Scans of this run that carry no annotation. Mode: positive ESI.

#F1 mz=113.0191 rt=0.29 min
56.974	7
71.083	7
73.064	8
76.963	5
84.960	31
94.936	16
95.008	100
113.018	90

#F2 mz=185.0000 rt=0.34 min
130.962	7
134.954	11
138.953	14
142.999	7
152.982	12
157.953	3
166.938	34
166.960	41
166.996	50
168.934	21
170.986	3
174.915	6
175.914	9
185.004	100

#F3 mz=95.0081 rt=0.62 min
62.980	10
64.996	10
75.001	10
76.967	3
76.995	12
95.008	100

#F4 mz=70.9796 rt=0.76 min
53.036	21
58.207	24
68.965	18
70.980	100

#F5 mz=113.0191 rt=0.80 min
56.943	13
57.068	4
68.981	7
75.001	6
78.984	7
84.959	40
89.975	6
92.992	3
94.939	4
95.008	64
98.991	6
113.018	100

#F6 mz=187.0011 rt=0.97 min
110.987	6
126.134	9
136.930	13
154.887	4
154.960	10
154.981	36
156.109	2
168.955	40
177.802	2
187.002	100

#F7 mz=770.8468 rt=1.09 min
90.976	23
158.964	15
226.951	100
294.941	12
362.926	31
430.913	24
566.888	7
634.874	4

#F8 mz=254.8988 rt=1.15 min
186.902	8
196.864	2
254.898	100

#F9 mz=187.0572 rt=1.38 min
74.072	100

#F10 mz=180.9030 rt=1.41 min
83.023	4
120.988	1
137.992	1
164.045	1
180.902	100

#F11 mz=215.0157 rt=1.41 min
90.026	6
96.922	100
215.015	73

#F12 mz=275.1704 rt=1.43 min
82.945	8
83.020	11
96.917	10
132.076	18
144.100	100
164.929	8
180.903	21
215.019	6

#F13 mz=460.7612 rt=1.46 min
80.944	8
262.905	6
340.796	9
342.794	13
342.817	4
346.887	13
362.887	27
407.816	18
414.989	4
422.734	16
422.783	35
424.781	97
460.761	100

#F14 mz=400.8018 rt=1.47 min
80.945	17
82.943	11
288.320	3
342.845	4
362.782	6
364.826	61
365.135	5
382.826	5
400.802	100

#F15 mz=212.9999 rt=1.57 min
80.947	12
96.921	11
97.053	3
115.033	2
194.889	40
194.956	2
213.000	100

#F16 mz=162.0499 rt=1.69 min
60.081	21
85.025	18
103.039	66
103.065	26
162.051	100

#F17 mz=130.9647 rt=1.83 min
84.960	100
94.939	7
98.981	5
102.943	17
130.965	14

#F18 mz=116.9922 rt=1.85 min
70.978	7
84.960	100
102.971	7
116.995	30

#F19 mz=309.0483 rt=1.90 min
56.964	5
100.990	13
128.986	64
135.002	33
145.017	12
164.975	9
173.012	100
174.991	19
201.005	22
218.931	9
219.018	28

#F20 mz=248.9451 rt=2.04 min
51.007	24
82.943	21
97.009	11
100.991	17
104.056	5
113.008	55
118.917	24
131.018	23
136.005	22
136.929	51
139.028	41
144.934	15
147.002	5
157.036	100
158.913	43
159.011	13
176.911	9
176.943	10
202.936	13
203.022	4
210.990	12

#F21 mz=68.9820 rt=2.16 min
68.978	30
68.997	20
69.031	100

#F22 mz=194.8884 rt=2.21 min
80.949	31
91.913	10
139.010	11
148.956	23
149.008	4
158.931	26
159.012	54
162.949	24
162.988	20
176.934	20
176.966	3
181.002	8
194.888	100

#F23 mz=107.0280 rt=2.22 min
60.984	7
70.979	8
74.931	10
75.004	22
77.015	3
78.996	27
88.954	30
89.016	25
89.033	4
89.046	3
90.974	10
93.009	4
107.028	100

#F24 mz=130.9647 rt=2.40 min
54.946	10
84.960	100
85.047	5
86.971	12
86.991	6
98.985	4
100.074	12
102.940	26

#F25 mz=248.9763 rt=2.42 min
57.070	20
60.080	5
80.948	100
84.956	8
85.026	6
104.040	12
124.989	19
125.025	5
140.001	6
150.874	5
169.996	5
186.990	6
212.997	9

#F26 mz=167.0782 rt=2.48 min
60.987	14
68.969	38
78.984	21
84.958	33
88.951	24
91.009	10
92.992	14
93.009	5
102.936	18
107.003	18
116.991	11
118.973	5
120.953	100
122.909	6
138.030	5
140.920	11
149.961	14

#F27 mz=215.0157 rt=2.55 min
84.960	100
84.978	15
136.926	9
196.896	33
215.017	73

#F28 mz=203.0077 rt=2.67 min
56.962	25
82.944	18
106.971	20
122.969	83
124.935	17
134.943	13
136.982	19
138.962	32
142.962	8
152.979	100
154.944	6
154.994	14
156.979	13
158.128	26
158.152	6
164.929	29
166.898	16
166.994	23
170.986	24
175.887	18
185.128	7
203.007	32

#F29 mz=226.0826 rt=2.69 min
79.035	13
128.945	56
134.104	100
149.911	17
162.926	69
168.915	83
191.028	29
207.942	43
220.984	46

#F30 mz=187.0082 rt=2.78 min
55.015	14
68.982	35
98.992	100
102.890	4
113.009	10
118.920	5
125.006	6
136.930	94
138.980	9
141.004	22
150.904	8
166.996	15
168.901	7
168.946	31
168.999	84

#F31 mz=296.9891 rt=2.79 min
75.043	4
82.944	7
136.074	7
161.004	6
162.999	8
164.929	6
178.962	100
180.890	6
180.999	6
182.968	6
210.850	7
241.017	20
278.879	12
278.901	7
278.919	7
278.990	4

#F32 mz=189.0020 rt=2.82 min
56.965	48
72.053	12
72.101	4
82.943	16
83.080	8
85.028	5
86.006	5
100.988	14
110.975	22
114.996	6
116.931	5
120.952	5
133.010	14
134.941	22
137.945	13
138.970	39
140.963	6
142.961	6
142.991	33
143.114	6
152.978	41
153.003	21
154.942	11
156.910	7
156.981	100
170.870	7
170.999	8

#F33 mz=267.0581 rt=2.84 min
84.957	13
96.990	42
97.008	14
105.019	28
126.007	5
135.015	100
136.928	49
161.974	19
170.933	18
172.885	58
175.025	9
180.880	9
188.928	36
190.858	39
198.930	8
212.943	54
216.870	31
216.940	8
220.910	6
221.028	24
230.827	11
240.930	8
248.936	16
248.963	15
248.985	27
267.057	21

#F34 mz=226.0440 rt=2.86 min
80.949	6
80.959	3
90.972	19
96.043	10
108.909	21
129.970	12
136.930	9
136.950	4
175.963	13
180.083	17
180.124	2
226.045	100

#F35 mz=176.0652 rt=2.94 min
67.053	76
84.959	71
93.964	69
99.967	27
101.993	37
103.966	23
114.015	23
139.973	100
158.074	51
165.900	77
176.066	14

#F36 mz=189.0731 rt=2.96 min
56.965	74
81.000	57
84.960	100
94.921	34
96.068	12
98.980	32
101.059	35
104.957	75
120.955	53
122.966	51
127.014	44
134.890	88
134.937	20
138.926	19
138.963	63
140.934	59
142.945	17
142.998	40
152.906	39
152.980	96
170.876	26
171.062	95
189.070	56

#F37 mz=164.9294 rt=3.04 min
56.942	59
61.039	100
62.979	18
68.969	19
73.936	13
74.931	12
74.952	14
84.927	15
86.955	44
88.967	95
98.984	25
100.932	50
104.992	13
109.013	21
111.008	17
114.999	19
116.929	31
116.992	34
117.010	35
118.919	23
119.031	13
123.043	14
131.942	9
132.890	10
132.906	11
132.955	24
132.988	27
146.961	8

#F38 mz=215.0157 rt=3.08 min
70.064	15
90.900	5
93.012	8
95.049	7
114.052	13
118.918	7
118.964	10
122.951	7
136.932	100
136.963	5
140.913	9
140.953	15
146.946	8
170.935	6
182.967	11
196.853	7
196.897	9
196.981	14
204.160	7

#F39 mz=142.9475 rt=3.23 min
83.021	16
84.959	2
92.977	3
98.961	2
104.995	5
106.966	2
107.025	2
110.977	3
115.014	1
115.074	2
124.904	6
124.934	6
124.963	5
124.999	4
142.947	100

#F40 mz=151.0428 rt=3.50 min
60.986	4
82.941	3
88.968	8
114.995	6
118.987	3
122.949	5
132.887	25
132.900	13
132.926	8
132.958	29
132.990	1
133.025	34
136.952	17
151.043	100

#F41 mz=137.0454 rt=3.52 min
56.965	6
60.987	8
88.999	14
90.903	6
92.969	6
94.040	6
102.922	4
107.048	4
118.920	100
118.980	5
119.006	9
119.036	14
137.046	82

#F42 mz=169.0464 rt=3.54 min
56.966	12
60.984	4
69.045	15
88.931	11
88.999	9
90.902	8
98.933	9
103.013	10
106.945	15
118.920	100
119.008	51
120.006	7
122.952	8
123.002	7
133.023	35
136.930	97
140.999	19
151.035	8
151.892	6

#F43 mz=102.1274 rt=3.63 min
58.018	6
69.983	27
70.978	8
72.937	4
75.001	6
84.959	73
85.062	3
102.127	100

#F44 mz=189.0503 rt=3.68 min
56.963	33
61.040	51
64.954	21
74.931	14
84.956	18
90.906	26
100.991	100
115.004	18
116.931	12
118.919	18
120.915	12
120.954	24
122.967	15
134.941	53
138.926	100
138.958	15
140.936	49
140.969	20
143.040	13
152.904	27
152.980	77
156.934	14
169.876	71
170.867	12
170.977	26
170.994	15
171.062	71
178.881	24

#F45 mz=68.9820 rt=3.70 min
68.982	100
68.996	72
69.327	18

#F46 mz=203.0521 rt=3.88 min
68.981	4
87.057	6
91.052	5
97.047	8
104.958	13
120.949	10
122.969	12
134.940	8
136.983	32
138.964	22
139.004	12
140.936	7
141.135	5
148.965	7
152.979	100
153.976	10
154.985	5
157.015	10
166.956	14
166.993	21
168.004	7
170.991	34
171.062	38
175.017	9
185.003	20

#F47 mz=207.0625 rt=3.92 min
60.954	41
80.947	90
84.960	100
96.937	40
100.989	52
102.996	78
118.917	17
126.961	35
132.882	50
132.986	13
138.922	19
138.958	74
142.954	28
142.992	46
144.928	95
147.024	54
152.984	55
156.928	44
156.954	49
156.979	16
160.980	33
161.010	40
163.085	17
174.928	20
175.019	60
177.054	17
188.877	56
204.915	34

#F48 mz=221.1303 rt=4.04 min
74.929	11
96.065	4
112.108	4
152.982	2
170.866	4
170.947	7
176.154	1
185.030	1
188.886	8
188.951	5
188.982	4
189.004	9
189.044	7
191.155	3
192.937	2
202.907	7
202.964	2
203.103	4
204.040	2
205.920	7
205.945	2
219.260	1
221.131	100

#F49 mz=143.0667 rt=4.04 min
56.048	70
60.986	24
67.020	100
84.955	47
92.966	32
94.980	17
99.060	56
100.037	50
110.976	84
115.053	41
124.992	91

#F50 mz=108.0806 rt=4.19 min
74.931	5
76.003	3
76.929	9
76.952	1
78.041	9
79.949	7
79.986	1
80.059	11
84.956	3
84.995	6
89.951	10
89.980	1
90.000	1
108.080	100

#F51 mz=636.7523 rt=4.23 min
211.048	3
314.960	4
338.957	10
381.270	2
437.326	4
447.788	1
460.798	3
471.939	8
471.984	2
489.801	10
501.560	4
511.752	1
528.778	1
534.812	5
539.863	3
540.728	10
578.138	10
580.656	11
600.178	5
636.754	100

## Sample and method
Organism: Mus musculus
Instrument: 6545 Q-TOF LC/MS
Treatment: ARDS, LPS
Material: bronchoalveolar lavage fluid
Latitude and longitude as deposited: 40.00 N, 83.02 W
Health: ARDS
Extract: chloroform-methanol-water (1:3:1)
Study: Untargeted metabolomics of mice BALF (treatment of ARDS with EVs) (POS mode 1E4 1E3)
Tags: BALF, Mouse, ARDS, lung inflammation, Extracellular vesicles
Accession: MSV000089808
